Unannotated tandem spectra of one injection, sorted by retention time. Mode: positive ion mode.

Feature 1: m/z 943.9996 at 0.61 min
85.074	172
146.095	177
155.082	209
451.192	205
485.383	135
543.364	400
566.003	93
586.778	144
639.568	223
728.705	190
761.643	167
766.325	167
779.744	149
784.882	116
818.301	98
922.018	130
937.183	70
940.982	158
943.994	999

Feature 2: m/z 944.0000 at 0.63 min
226.960	166
260.068	269
395.977	237
408.872	186
415.004	256
460.707	224
498.978	243
508.071	301
524.814	199
545.951	199
645.577	205
657.959	256
661.696	250
693.625	250
730.006	186
742.491	211
742.665	192
760.666	199
862.832	179
893.084	179
921.998	224
943.988	999

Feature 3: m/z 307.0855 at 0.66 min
109.057	274
130.049	999
131.049	513
133.987	267
136.043	342
140.015	260
142.044	322
149.025	267
157.103	315
160.011	616
162.021	301
168.011	267
177.031	260
185.034	342
199.080	472
214.883	322
227.780	349
231.045	575
233.060	260
234.985	274
235.018	417
265.018	335

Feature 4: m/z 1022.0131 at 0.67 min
123.115	227
325.900	175
330.233	195
356.028	201
519.493	675
521.609	260
528.999	279
530.497	331
665.244	266
675.079	214
769.021	214
789.987	169
818.996	318
831.901	188
912.056	188
933.227	169
943.995	999
944.264	246
944.965	240
945.008	720
945.983	169
1022.024	292

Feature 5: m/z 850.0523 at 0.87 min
167.935	208
173.996	230
176.000	240
185.940	262
240.922	208
299.932	235
336.161	256
389.924	208
462.806	214
471.958	283
523.966	203
641.773	224
655.938	235
663.468	208
675.988	289
696.016	315
792.616	283
808.003	999
808.202	208
808.344	310
809.016	513
810.031	219

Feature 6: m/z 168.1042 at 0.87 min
118.036	319
119.050	422
136.049	999
151.061	330

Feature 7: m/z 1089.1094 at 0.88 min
70.951	259
136.054	253
151.074	999
152.073	234
168.103	321
169.096	173
190.973	271
348.861	86
429.831	240
435.905	191
582.864	80
660.994	179
710.217	31
904.885	228
922.006	364
1029.934	148
1047.967	160

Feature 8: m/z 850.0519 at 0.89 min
121.089	105
155.002	85
181.119	97
256.966	94
317.933	101
320.931	103
388.993	101
439.987	83
471.950	117
480.990	108
551.615	88
552.045	117
563.960	159
611.834	88
645.075	110
675.966	110
687.985	105
694.007	112
695.964	92
789.527	88
807.996	999
809.011	323

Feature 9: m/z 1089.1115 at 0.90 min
107.961	243
126.031	237
129.886	282
151.077	999
152.080	256
167.078	160
168.106	621
168.917	269
171.058	166
321.934	263
694.757	237
717.956	218
827.629	218
861.966	179
919.801	269
921.159	282
922.023	397
922.997	243
944.000	154
1026.909	179
1050.107	173
1061.664	166

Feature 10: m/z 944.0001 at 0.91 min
132.982	96
258.968	187
329.231	202
443.845	146
494.803	101
550.840	131
557.094	308
569.797	106
582.797	151
611.077	177
644.050	136
653.963	131
694.076	202
709.359	136
773.670	111
789.998	151
810.712	151
878.022	161
902.027	166
902.177	106
929.910	116
944.007	999

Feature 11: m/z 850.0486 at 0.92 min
175.988	150
287.187	134
288.011	154
357.949	140
388.982	130
390.042	180
411.952	140
414.951	104
449.106	100
523.980	127
563.987	144
565.984	147
594.007	107
641.835	127
644.323	114
675.999	197
678.989	114
744.108	107
807.836	137
807.996	999
809.018	120
810.010	120

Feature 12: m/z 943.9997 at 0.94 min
323.848	101
375.337	115
395.485	170
395.988	155
439.074	188
442.471	242
442.978	162
445.780	184
448.858	101
452.847	105
547.883	159
581.683	123
605.966	141
666.631	133
693.992	105
701.236	130
709.757	166
732.703	115
820.854	101
872.012	112
901.990	216
943.995	999

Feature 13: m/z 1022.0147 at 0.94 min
101.007	285
510.267	221
519.493	293
521.496	271
528.482	307
528.999	250
550.784	178
677.984	285
722.636	221
732.757	328
755.761	278
789.998	350
811.948	185
851.145	271
854.068	271
943.990	999
944.839	228
944.982	257
945.977	235
957.939	185
970.690	207
1001.923	321

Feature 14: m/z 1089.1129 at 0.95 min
59.019	126
151.074	999
152.083	128
153.082	111
167.073	97
168.101	300
172.059	103
175.987	83
410.016	106
458.860	97
463.317	34
642.975	91
700.056	91
740.708	51
921.993	123
922.040	131
928.399	51
943.940	86
977.044	140
1005.668	37
1010.205	77

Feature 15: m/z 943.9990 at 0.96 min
191.865	174
196.949	160
265.994	258
309.932	164
416.725	169
427.865	113
442.471	145
471.825	145
478.889	131
527.883	131
545.942	103
604.756	136
649.689	122
752.094	225
789.712	160
815.741	108
815.781	183
824.587	127
830.014	160
841.077	183
921.994	127
943.994	999

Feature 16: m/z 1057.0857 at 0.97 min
114.099	124
136.074	597
137.084	187
139.007	95
210.067	158
223.100	104
514.822	104
583.461	104
600.330	129
600.642	120
789.975	108
895.971	137
902.823	153
915.991	104
934.291	112
943.781	145
943.990	999
945.002	319
946.002	120
973.786	83
996.022	145
1039.911	91

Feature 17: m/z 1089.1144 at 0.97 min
84.909	178
94.002	239
117.997	189
120.056	100
133.971	150
151.075	999
152.075	146
155.116	193
167.972	193
168.101	799
168.132	125
169.105	193
170.109	168
171.069	150
536.109	175
734.724	114
735.679	218
752.624	143
915.575	121
921.987	285
933.628	235
1029.923	125

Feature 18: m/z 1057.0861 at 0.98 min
56.012	286
136.077	293
137.073	233
140.069	286
157.016	353
228.116	380
341.017	226
433.437	193
469.329	146
491.762	300
506.793	253
641.245	206
654.756	140
671.366	273
677.973	206
715.942	213
922.042	213
943.990	999
944.960	426
945.005	460
1020.211	173
1039.936	180

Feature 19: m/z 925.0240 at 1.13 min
321.926	41
341.930	38
453.951	37
565.962	66
566.960	35
657.974	41
677.976	95
678.967	42
789.989	117
790.983	33
922.012	999
923.011	463

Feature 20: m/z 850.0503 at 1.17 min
109.902	144
153.002	137
164.957	152
175.989	346
264.888	152
269.929	194
285.860	251
320.917	148
340.911	152
358.880	167
378.010	144
416.704	144
431.872	137
442.990	140
452.947	201
563.292	175
563.962	289
583.977	163
628.682	148
695.004	144
807.999	999
808.988	501

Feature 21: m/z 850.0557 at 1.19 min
153.002	154
228.913	161
238.983	150
239.947	236
248.917	150
299.940	168
331.257	154
354.973	158
362.842	179
431.940	200
441.998	286
451.951	190
563.970	290
564.942	172
641.643	150
656.046	179
673.627	143
675.978	315
756.379	161
808.001	999
809.000	283
810.043	147

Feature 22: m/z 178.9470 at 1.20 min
101.007	999
103.001	532
131.066	445
131.976	348
163.160	391

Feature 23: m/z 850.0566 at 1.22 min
199.988	131
241.958	146
254.973	164
268.072	139
354.902	157
359.932	131
359.957	175
400.990	150
447.538	146
453.940	146
538.304	150
551.844	128
564.417	139
565.737	179
583.971	160
656.005	135
675.813	164
675.963	139
807.997	999
808.786	113
809.006	332
810.003	160

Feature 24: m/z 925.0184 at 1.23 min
341.941	40
453.951	37
454.941	37
565.958	64
677.975	100
789.987	152
922.010	999
923.012	447

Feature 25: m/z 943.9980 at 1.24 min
133.984	182
170.975	164
198.048	191
241.850	218
437.328	226
437.794	204
442.462	244
442.998	160
446.486	209
448.503	182
451.490	226
463.522	164
480.471	160
498.473	240
499.000	191
655.730	173
659.736	164
675.193	164
698.166	186
729.876	173
914.527	186
943.999	999

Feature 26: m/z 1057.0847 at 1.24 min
61.891	232
132.109	232
134.035	172
136.073	711
138.049	166
517.879	187
570.876	141
670.928	172
707.029	106
709.762	282
789.600	247
790.008	141
808.005	166
896.614	166
921.939	141
926.132	227
943.986	999
944.098	161
944.969	293
946.001	116
946.050	212
1040.270	136

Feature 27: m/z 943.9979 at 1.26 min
393.860	151
442.492	213
451.983	146
493.834	182
605.387	135
637.943	193
640.443	161
654.349	166
656.902	161
657.918	198
716.767	135
787.901	140
789.985	177
798.680	130
799.687	125
818.687	135
841.855	146
865.171	120
902.009	166
921.987	198
928.556	125
943.984	999

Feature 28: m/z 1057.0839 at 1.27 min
45.020	145
136.050	221
136.072	298
263.791	181
470.326	154
479.033	185
639.693	212
656.142	154
693.923	149
825.941	145
837.639	172
871.611	208
941.537	181
943.370	199
943.990	999
944.092	163
944.998	497
946.003	145
993.962	176
1007.934	185
1021.947	163
1030.906	145

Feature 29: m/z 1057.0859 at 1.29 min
69.920	183
131.860	266
132.904	166
136.075	855
137.078	283
138.936	139
140.067	233
374.824	322
436.825	155
450.811	172
461.066	361
743.397	266
757.819	216
769.965	200
829.990	139
922.018	161
935.586	189
943.639	216
943.994	999
944.147	183
945.007	233
946.080	178

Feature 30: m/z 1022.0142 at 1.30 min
287.126	245
306.870	213
354.860	174
517.177	406
528.985	239
529.892	290
546.206	200
565.945	264
669.691	187
709.682	226
789.935	180
790.003	193
791.010	239
827.864	168
889.933	251
943.927	206
943.987	999
944.923	213
944.982	329
945.005	193
979.171	187
1001.978	174

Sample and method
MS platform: maXis
Dose: 10 µM
Run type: standard
Extract: methanol
Dataset: NIH Pharmacologically Active Library
Accession: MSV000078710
